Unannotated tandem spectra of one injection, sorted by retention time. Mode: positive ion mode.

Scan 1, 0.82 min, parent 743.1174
mz,intensity
105.070,10
122.098,22
288.122,3
622.030,100
623.027,11
624.039,5

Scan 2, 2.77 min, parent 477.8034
mz,intensity
86.061,11
153.102,10
154.087,100
155.091,12
171.114,13
172.098,23
189.127,4
239.141,9
256.166,5
257.151,11
324.191,6
341.221,4
409.249,5

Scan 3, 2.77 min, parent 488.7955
mz,intensity
123.045,12
124.113,47
142.122,18
152.079,7
153.102,9
154.087,64
229.086,9
247.052,7
268.156,8
310.174,15
352.704,20
395.232,8
395.730,14
426.087,7
437.755,13
480.781,9
486.212,100
487.212,51

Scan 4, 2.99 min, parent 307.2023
mz,intensity
103.055,4
120.082,23
128.051,6
146.060,28
147.064,4
166.089,4
235.074,7
263.071,19
277.097,6
287.085,5
291.064,5
305.094,100
307.203,23

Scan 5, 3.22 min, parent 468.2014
mz,intensity
119.050,9
124.113,24
142.122,19
147.045,10
161.053,5
189.104,6
239.074,9
267.113,7
281.083,6
288.160,100
289.165,19
295.115,5
295.150,6
299.084,6
313.061,6
317.114,8
331.116,6
468.202,62

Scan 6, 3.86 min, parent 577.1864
mz,intensity
123.043,6
162.057,7
163.039,6
172.078,13
222.056,12
238.055,100
239.055,12
240.054,10
298.103,6
312.066,6
314.095,11
315.115,6
324.092,8
374.111,30
376.110,7
400.088,20
401.089,12
418.096,31

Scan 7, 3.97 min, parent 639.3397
mz,intensity
166.085,7
245.129,5
287.139,24
288.143,21
303.138,9
304.140,5
305.151,33
306.154,26
307.154,7
333.064,16
344.173,10
345.180,89
346.184,14
470.267,82
471.269,22
514.255,42
515.258,13
639.338,100

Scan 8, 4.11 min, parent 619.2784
mz,intensity
125.992,5
140.072,5
287.141,5
287.952,5
289.942,5
331.956,11
339.134,4
351.961,6
393.972,20
413.977,15
415.975,12
455.987,21
457.983,6
475.995,25
477.989,39
540.007,100
541.007,8
558.016,36

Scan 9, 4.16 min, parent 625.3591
mz,intensity
344.174,5
468.249,13
469.252,4
477.989,5
540.006,11
558.018,4
593.333,10
594.338,4
622.029,100
623.033,24

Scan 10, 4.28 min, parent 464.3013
mz,intensity
95.048,6
125.059,5
133.102,7
135.082,8
136.075,5
139.009,5
152.059,9
167.019,5
178.090,8
179.102,5
213.164,5
271.021,5
273.041,19
274.045,6
287.055,7
302.039,12
444.229,5
464.301,100

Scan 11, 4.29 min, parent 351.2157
mz,intensity
145.105,6
150.091,7
157.013,5
159.124,5
179.109,5
181.083,5
189.090,13
197.133,6
209.088,6
223.096,6
305.092,7
319.070,12
333.087,57
334.092,20
335.094,7
349.119,100
349.198,7
351.213,32

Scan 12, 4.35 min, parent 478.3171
mz,intensity
123.042,4
135.122,2
152.059,2
159.118,3
161.060,2
207.074,2
239.118,3
244.168,4
253.085,3
265.082,2
269.132,2
306.207,37
307.216,6
355.148,2
415.150,7
443.154,3
476.292,3
478.317,100

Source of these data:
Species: Ceratotherium simum simum
MS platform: maXis
Study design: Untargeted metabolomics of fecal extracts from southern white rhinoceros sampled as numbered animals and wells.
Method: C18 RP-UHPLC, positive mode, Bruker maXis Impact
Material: feces
Extract: methanol
Title: SD Zoo - TheWilds - Maxis
